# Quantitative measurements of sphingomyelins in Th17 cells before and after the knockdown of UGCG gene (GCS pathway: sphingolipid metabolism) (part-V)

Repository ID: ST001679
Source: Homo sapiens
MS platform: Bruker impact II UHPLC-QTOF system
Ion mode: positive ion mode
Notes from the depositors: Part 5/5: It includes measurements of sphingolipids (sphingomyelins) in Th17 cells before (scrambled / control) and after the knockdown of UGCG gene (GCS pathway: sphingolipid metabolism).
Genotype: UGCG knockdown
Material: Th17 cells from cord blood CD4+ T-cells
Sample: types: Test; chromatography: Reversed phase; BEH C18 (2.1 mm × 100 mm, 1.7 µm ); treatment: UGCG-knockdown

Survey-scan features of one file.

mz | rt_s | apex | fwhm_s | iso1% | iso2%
379.315 | 238 | 1.7e3 | 4 | - | -
568.474 | 238 | 1.5e3 | 6 | - | -
283.260 | 238 | 1.4e3 | 7 | - | -
382.343 | 239 | 2.9e3 | 4 | 33 | -
791.556 | 239 | 2.2e3 | 5 | 79 | -
548.390 | 239 | 1.9e3 | 4 | 77 | -
646.440 | 239 | 1.3e3 | 10 | 43 | -
299.291 | 239 | 8.8e2 | 6 | - | -
700.551 | 239 | 3.7e3 | 4 | 50 | -
241.250 | 239 | 1.8e3 | 6 | 26 | -
636.418 | 239 | 7.6e2 | 6 | - | -
971.555 | 240 | 3.4e3 | 5 | 59 | 33
533.714 | 240 | 2.1e3 | 4 | 92 | -
656.454 | 240 | 1.2e3 | 7 | 75 | -
579.466 | 240 | 1.0e3 | 4 | 50 | -
769.542 | 240 | 2.6e3 | 5 | 90 | -
524.447 | 240 | 2.3e3 | 5 | 23 | -
433.339 | 240 | 1.1e3 | 5 | 41 | -
656.525 | 241 | 3.8e3 | 5 | 37 | -
395.384 | 241 | 2.0e3 | 6 | 33 | -
519.039 | 241 | 1.9e3 | 4 | 94 | -
580.436 | 241 | 7.6e2 | 3 | - | -
747.530 | 241 | 4.0e3 | 5 | 79 | -
504.363 | 241 | 1.8e3 | 5 | 65 | -
382.104 | 242 | 2.2e3 | 138 | - | -
489.690 | 242 | 1.2e3 | 4 | 75 | -
670.542 | 242 | 8.9e2 | 5 | - | -
725.517 | 243 | 5.3e3 | 5 | 91 | -
326.206 | 243 | 2.3e3 | 37 | - | -
499.191 | 243 | 1.2e3 | 6 | 38 | 29
612.500 | 243 | 4.7e3 | 4 | 34 | -
634.445 | 243 | 1.9e3 | 19 | - | -
612.427 | 243 | 9.4e2 | 7 | - | -
377.209 | 243 | 7.5e2 | 12 | - | -
463.140 | 244 | 2.9e3 | 4 | 28 | 93
341.149 | 244 | 1.7e3 | 3 | - | -
422.114 | 244 | 1.7e3 | 4 | - | -
301.208 | 244 | 1.6e3 | 3 | - | -
455.331 | 244 | 1.4e3 | 5 | - | -
279.226 | 244 | 1.2e3 | 6 | - | -
430.177 | 244 | 1.1e3 | 4 | - | -
646.474 | 244 | 8.5e2 | 4 | - | -
467.137 | 244 | 7.6e2 | 4 | - | -
317.182 | 244 | 7.6e2 | 3 | - | -
786.588 | 244 | 7.5e2 | 4 | - | -
343.146 | 244 | 7.5e2 | 3 | - | -
382.174 | 244 | 2.3e3 | 4 | 28 | 53
424.112 | 244 | 1.5e3 | 5 | - | -
497.193 | 244 | 1.5e3 | 5 | 30 | -
471.304 | 244 | 1.1e3 | 5 | - | -
398.148 | 244 | 9.3e2 | 4 | - | -
475.014 | 244 | 8.6e2 | 4 | - | -
310.232 | 245 | 2.9e3 | 9 | - | -
387.212 | 245 | 1.3e3 | 13 | - | -
439.314 | 245 | 1.2e3 | 5 | - | -
455.288 | 245 | 1.2e3 | 5 | 40 | -
626.516 | 245 | 9.7e2 | 7 | - | -
634.942 | 245 | 7.5e2 | 7 | - | -
440.317 | 245 | 8.9e2 | 4 | - | -
568.474 | 246 | 4.7e3 | 5 | 41 | -
337.268 | 246 | 3.4e3 | 4 | 22 | -
306.273 | 246 | 9.6e2 | 9 | - | -
345.181 | 246 | 7.7e2 | 5 | - | -
399.322 | 246 | 5.2e3 | 5 | 33 | -
353.242 | 246 | 1.6e3 | 4 | - | -
419.369 | 246 | 1.5e3 | 9 | 34 | -
365.299 | 246 | 1.2e3 | 4 | - | -
688.495 | 246 | 7.8e2 | 5 | - | -
523.334 | 247 | 1.3e3 | 4 | 36 | -
429.085 | 247 | 1.3e3 | 5 | - | -
239.234 | 247 | 1.2e3 | 6 | - | -
381.273 | 247 | 1.0e3 | 4 | - | -
297.275 | 247 | 8.1e2 | 6 | - | -
603.423 | 247 | 7.4e2 | 6 | - | -
524.448 | 247 | 5.7e3 | 4 | 29 | -
522.200 | 247 | 4.8e3 | 5 | 50 | 31
706.496 | 247 | 4.6e3 | 5 | - | -
401.337 | 247 | 1.4e3 | 4 | - | -
257.244 | 247 | 1.4e3 | 6 | 29 | -
315.286 | 248 | 2.1e3 | 6 | - | -
582.489 | 248 | 1.2e3 | 5 | 40 | -
698.536 | 248 | 1.2e3 | 4 | 35 | -
568.187 | 248 | 1.7e3 | 4 | 50 | 36
484.321 | 249 | 4.8e3 | 4 | 38 | 13
500.295 | 249 | 4.3e3 | 5 | 39 | 24
507.322 | 249 | 3.3e3 | 4 | 37 | 59
707.501 | 249 | 2.0e3 | 6 | - | -
511.255 | 249 | 8.2e2 | 6 | - | -
513.476 | 249 | 7.8e2 | 4 | - | -
386.269 | 249 | 4.4e3 | 11 | 29 | -
521.190 | 249 | 1.1e3 | 5 | - | -
299.291 | 249 | 1.0e3 | 8 | - | -
432.277 | 249 | 9.2e2 | 15 | - | -
453.202 | 250 | 6.0e3 | 5 | 27 | 50
464.370 | 250 | 5.4e3 | 5 | 28 | 9
436.338 | 250 | 5.3e3 | 5 | 27 | 8
449.333 | 250 | 4.6e3 | 5 | - | -
397.325 | 250 | 2.1e3 | 6 | 32 | -
581.410 | 250 | 1.1e3 | 5 | 83 | -
576.494 | 250 | 9.8e2 | 5 | 48 | -
